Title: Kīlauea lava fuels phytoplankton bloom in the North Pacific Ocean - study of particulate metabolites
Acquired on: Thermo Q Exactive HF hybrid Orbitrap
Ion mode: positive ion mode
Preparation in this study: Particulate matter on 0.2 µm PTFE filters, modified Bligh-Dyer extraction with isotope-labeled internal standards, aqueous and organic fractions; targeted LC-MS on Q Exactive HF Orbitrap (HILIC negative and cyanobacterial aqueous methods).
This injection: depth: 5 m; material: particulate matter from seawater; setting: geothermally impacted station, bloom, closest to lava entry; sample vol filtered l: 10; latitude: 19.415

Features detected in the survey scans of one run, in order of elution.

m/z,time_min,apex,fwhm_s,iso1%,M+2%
99.0141,5.39,5.1e4,2,-,-
393.2190,5.39,4.1e4,2,-,-
463.2298,5.40,4.8e4,3,-,-
111.0206,5.40,5.5e5,3,-,-
102.0424,5.40,4.5e4,9,-,-
94.5464,5.42,1.3e5,6,-,-
638.3783,5.42,1.2e5,2,35,-
151.0915,5.43,1.5e5,3,-,-
188.5635,5.44,1.9e5,8,-,-
267.9176,5.44,4.7e4,106,-,-
119.0853,5.44,3.8e4,2,-,-
99.0141,5.44,3.8e4,3,-,-
111.0206,5.44,5.7e5,7,-,-
168.9607,5.44,6.8e4,187,-,-
147.0664,5.44,3.9e4,4,-,-
119.0858,5.46,4.8e4,5,-,-
99.0140,5.46,3.8e4,2,-,-
316.1757,5.46,3.2e5,3,19,-
344.2070,5.46,2.5e5,3,15,-
146.0601,5.46,6.2e4,4,-,-
673.4527,5.46,5.0e4,2,-,-
321.1311,5.46,4.9e4,3,-,-
120.0239,5.47,2.5e5,23,-,-
165.0912,5.47,6.5e4,7,-,-
183.1017,5.47,5.9e4,5,-,-
95.0497,5.48,5.8e5,8,-,-
111.5222,5.48,6.3e4,14,-,-
299.1620,5.49,1.4e5,3,-,-
394.1865,5.49,5.9e4,2,-,-
99.0141,5.50,3.9e4,6,-,-
379.2491,5.51,1.2e5,2,48,-
370.7359,5.51,7.4e4,2,-,-
222.6106,5.51,5.1e4,6,-,-
94.5461,5.51,1.3e5,5,-,-
156.9907,5.53,2.5e5,3,-,-
149.0234,5.54,2.6e5,8,-,-
330.1877,5.54,1.7e5,2,31,-
603.4110,5.54,1.2e5,2,46,-
567.3896,5.54,7.0e4,2,48,-
102.0274,5.54,4.5e4,2,-,-
473.3114,5.54,4.0e4,1,-,-
549.3793,5.54,3.9e4,2,-,-
585.4003,5.55,5.3e5,2,37,9
643.4035,5.55,6.2e4,2,-,-
141.9835,5.55,6.4e4,78,-,-
111.0206,5.56,5.6e5,4,-,-
378.1914,5.56,5.4e4,4,-,-
102.0426,5.56,4.4e4,9,-,-
682.4042,5.56,6.9e4,2,-,-
111.5221,5.56,5.3e4,2,-,-
123.0459,5.58,1.2e5,16,-,-
148.1059,5.58,8.4e4,4,-,-
213.1487,5.58,4.0e4,5,-,-
193.1275,5.58,7.1e4,3,-,-
95.0497,5.59,5.3e5,1,-,-
102.0273,5.59,6.9e4,4,-,-
489.2692,5.59,6.3e4,2,63,-
327.2007,5.59,5.5e4,12,-,-
156.9907,5.59,2.5e5,3,-,-
386.2386,5.59,5.0e4,3,52,-
111.5381,5.59,4.8e4,22,-,-
244.1333,5.61,8.6e4,3,-,-
188.5635,5.61,1.9e5,15,-,-
111.5222,5.61,5.6e4,9,-,-
190.9794,5.61,4.5e4,168,-,-
95.0497,5.62,5.4e5,4,-,-
339.1581,5.62,8.3e4,3,38,-
111.5411,5.63,2.7e5,115,-,-
156.9907,5.63,2.4e5,1,-,-
94.5460,5.63,1.5e5,9,-,-
111.0206,5.64,5.5e5,4,-,-
623.4371,5.65,7.1e4,2,-,-
401.2622,5.65,6.1e4,2,53,-
102.0410,5.66,6.9e4,6,-,-
249.0952,5.66,6.4e4,2,-,-
243.0878,5.67,5.0e4,3,-,-
222.6092,5.67,5.1e4,9,-,-
111.0206,5.68,5.2e5,3,-,-
141.9835,5.68,5.4e4,9,-,-
839.5369,5.69,1.7e5,2,43,12
439.2456,5.69,8.5e4,2,51,-
218.2115,5.69,6.9e4,71,-,-
453.3439,5.69,5.1e4,2,-,-
149.0234,5.69,2.6e5,4,-,-
175.0359,5.70,3.8e4,4,-,-
99.0141,5.71,3.7e4,5,-,-
111.0206,5.72,5.7e5,6,-,-
408.2518,5.73,8.4e4,2,40,-
169.0088,5.73,6.3e4,115,-,-
156.9907,5.74,2.5e5,5,-,-
111.5217,5.74,4.8e4,2,-,-
124.1123,5.74,3.8e4,2,-,-
292.7228,5.77,5.5e5,2,34,-
584.4388,5.77,2.8e5,2,30,-
156.9907,5.77,2.3e5,2,-,-
208.1333,5.77,5.2e4,30,-,-
423.2751,5.77,4.8e4,2,-,-
102.0413,5.77,4.7e4,4,-,-
229.1436,5.78,5.5e4,3,-,-
94.5460,5.79,1.5e5,9,-,-
183.9886,5.79,6.2e4,36,-,-
149.0234,5.79,2.4e5,7,-,-
111.5381,5.81,5.9e4,24,-,-
95.0497,5.81,4.8e5,5,-,-
220.1334,5.81,3.9e4,3,-,-
348.7729,5.82,1.3e5,2,34,-
102.0276,5.82,5.9e4,2,-,-
519.2673,5.82,4.0e4,2,-,-
94.5467,5.82,1.4e5,5,-,-
156.9907,5.83,2.3e5,4,-,-
102.0420,5.84,5.6e4,6,-,-
111.0206,5.84,5.7e5,3,-,-
111.5222,5.84,5.5e4,13,-,-
430.2649,5.85,5.6e4,2,-,-
357.1333,5.85,5.5e4,3,-,-
156.9907,5.87,2.3e5,4,-,-
94.5462,5.88,1.5e5,5,-,-
188.5635,5.88,2.0e5,12,-,-
207.1431,5.88,5.6e4,3,-,-
102.0415,5.89,5.1e4,3,-,-
148.1058,5.89,4.5e4,4,-,-
342.1702,5.90,6.0e4,5,-,-
222.6112,5.90,5.3e4,6,-,-
102.0276,5.90,5.1e4,2,-,-
102.0917,5.91,7.0e4,13,-,-
120.0238,5.92,2.1e5,10,-,-
94.5460,5.93,1.5e5,8,-,-
111.0206,5.94,5.5e5,6,-,-
371.1128,5.94,4.8e4,2,-,-
156.9907,5.95,2.4e5,6,-,-
102.0410,5.95,7.8e4,9,-,-
102.0267,5.95,5.6e4,5,-,-
442.2592,5.96,1.9e5,2,34,-
222.6099,5.96,5.2e4,6,-,-
452.2781,5.96,3.7e4,1,-,-
453.3440,5.98,1.1e5,3,29,-
111.5222,5.98,5.8e4,7,-,-
545.8006,5.99,1.1e5,3,61,-
141.9836,5.99,5.9e4,21,-,-
227.1278,6.00,4.2e4,3,-,-
262.1650,6.00,3.9e4,3,-,-
102.0273,6.01,6.1e4,2,-,-
188.5634,6.02,1.7e5,1,-,-
220.1332,6.02,4.5e4,3,-,-
102.0429,6.02,5.5e4,3,-,-
486.3178,6.03,7.9e4,3,-,-
222.6105,6.03,5.9e4,8,-,-
156.9907,6.03,2.4e5,2,-,-
412.3172,6.03,6.9e4,2,-,-
95.0496,6.04,4.3e5,3,-,-
188.5634,6.04,2.1e5,1,-,-
358.1651,6.04,8.4e4,3,26,-
264.1170,6.06,1.3e5,3,-,-
207.1242,6.06,1.3e5,3,-,-
209.0767,6.06,8.1e4,3,-,-
274.0897,6.06,4.7e4,9,-,-
317.0912,6.06,3.8e4,54,-,-
299.7125,6.07,6.4e4,3,-,-
598.4178,6.07,5.6e4,3,-,-
95.0497,6.07,5.7e5,4,-,-
188.5635,6.07,2.6e5,5,-,-
94.5460,6.09,1.4e5,8,-,-
123.0459,6.09,1.3e5,24,-,-
215.0895,6.10,1.2e5,119,-,-
167.5485,6.10,9.8e4,14,-,-
215.1278,6.10,4.8e4,3,-,-
340.1898,6.10,4.3e4,3,-,-
111.5221,6.11,5.6e4,3,-,-
575.2885,6.11,4.0e4,2,-,-
861.5210,6.12,5.7e4,2,36,-
209.0768,6.13,7.4e4,30,-,-
102.0411,6.13,6.6e4,6,-,-
95.0496,6.13,5.4e5,4,-,-
144.0430,6.14,1.0e5,289,-,-
193.1224,6.14,4.1e4,3,-,-
111.0206,6.14,5.8e5,4,-,-
123.0459,6.14,1.4e5,5,-,-
102.0275,6.14,6.6e4,8,-,-
531.7726,6.15,6.2e4,3,63,-
207.1381,6.15,4.6e4,2,-,-
156.9907,6.16,2.4e5,2,-,-
405.3150,6.16,3.8e4,2,-,-
188.5634,6.17,2.2e5,3,-,-
171.0057,6.17,2.0e5,518,-,-
201.1462,6.17,7.1e4,56,-,-
141.9834,6.17,4.8e4,2,-,-
149.0234,6.18,2.7e5,30,11,-
697.5228,6.18,1.6e5,3,42,-
94.5463,6.19,1.5e5,7,-,-
138.9954,6.20,1.3e5,462,-,-
188.5635,6.20,2.3e5,5,-,-
222.6100,6.20,5.6e4,12,-,-
183.9886,6.21,6.4e4,26,-,-
222.6120,6.21,5.1e4,8,-,-
141.9835,6.21,4.6e4,5,-,-
111.0206,6.22,5.5e5,3,-,-
340.1896,6.22,5.0e4,2,-,-
236.1646,6.23,3.3e5,3,16,-
222.1125,6.23,1.5e5,837,15,-
193.1224,6.24,4.3e4,3,-,-
